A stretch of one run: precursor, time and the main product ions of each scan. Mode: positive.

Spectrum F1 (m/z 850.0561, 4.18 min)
strong (>30%): 807.9990 808.9996 850.0585
medium (5-30%): 207.0698 248.9133 270.9364 339.9492 351.2511 543.9565 546.3127 563.9745 675.9682 693.9805 696.0042
weak (<5%): 319.9366 343.0815 399.1390 496.9477

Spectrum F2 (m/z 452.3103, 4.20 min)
strong (>30%): 117.0566 163.1090 215.1473 232.1669 253.1137 291.1916 293.1837 293.2159 294.2164 302.1798 312.0916 331.2246 363.1805 376.3196 438.2132 450.2516
medium (5-30%): 201.0568 248.1298

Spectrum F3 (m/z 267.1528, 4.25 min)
strong (>30%): 267.1546
medium (5-30%): 123.1096 133.0966 135.1117 205.1621 213.1858 217.1020 231.1336

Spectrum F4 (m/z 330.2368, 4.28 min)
strong (>30%): 313.2139 314.2154
medium (5-30%): 130.0989 132.0989 159.0802 196.0616 247.1713 275.1935 278.0844 288.0759 291.1138 295.1999 310.1901 312.1617 312.2547 314.1720 314.2637 314.2870

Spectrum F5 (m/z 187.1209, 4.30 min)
strong (>30%): 95.0900 145.1100 163.1170
medium (5-30%): 109.1083

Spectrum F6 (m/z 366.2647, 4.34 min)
strong (>30%): 229.1976 348.2464 366.2675
medium (5-30%): 152.1349 197.0699 239.0548 257.1905 265.2285 272.1400 281.1071 320.2330 346.2040 349.2529

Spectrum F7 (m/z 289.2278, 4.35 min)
strong (>30%): 173.1341 193.1229 229.1966 289.2308
medium (5-30%): 121.1091 147.1186 163.1163 175.1480 189.1271 190.1507 199.1624 200.1675 218.1460 225.0811 230.2059 236.2357 246.2245 273.1658

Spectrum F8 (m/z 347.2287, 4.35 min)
strong (>30%): 287.1974
medium (5-30%): 153.1239 165.1399 187.1303 248.2067 274.1094 284.1665 288.2004 303.1946 319.1835 329.1942 345.1950 347.2283
weak (<5%): 199.1413 228.7814

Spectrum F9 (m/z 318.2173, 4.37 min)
strong (>30%): 316.2480 318.2166
medium (5-30%): 127.0726 182.0941 189.1163 199.1445 256.0859 257.1669 258.1852 263.2014 272.2087
weak (<5%): 121.0780 173.0937 191.0252 243.1866 248.2363 255.1823 316.2183

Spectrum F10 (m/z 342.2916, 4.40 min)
strong (>30%): 342.2900
medium (5-30%): 104.0423 105.0327 164.0898 179.1456 247.0922 281.1691 284.0033 285.0848 301.1358 308.2168 323.2601 331.2147

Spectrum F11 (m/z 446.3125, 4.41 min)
strong (>30%): 156.0776
medium (5-30%): 110.0705 157.0823 446.3077
weak (<5%): 93.0715 95.0606 111.0777 158.0856 167.1084 244.1893 245.1916 287.2042 291.1948 335.1803 387.2135 415.1960 427.2259 444.2585

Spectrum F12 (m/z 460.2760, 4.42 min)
strong (>30%): 458.2594 460.2775
medium (5-30%): 101.1018 109.0620 120.0678 136.0870 151.0711 155.0959 165.0473 175.1303 204.1721 268.1443 269.1830 283.2364 288.1606 319.2244 321.2455 413.2573

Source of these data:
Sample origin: Homo sapiens
Instrument: maXis
Preparation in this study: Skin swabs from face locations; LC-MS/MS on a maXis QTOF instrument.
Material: facial skin swab
Time: day 14, 0 hours after use
Treatment: Colgate facial cleanser
Study: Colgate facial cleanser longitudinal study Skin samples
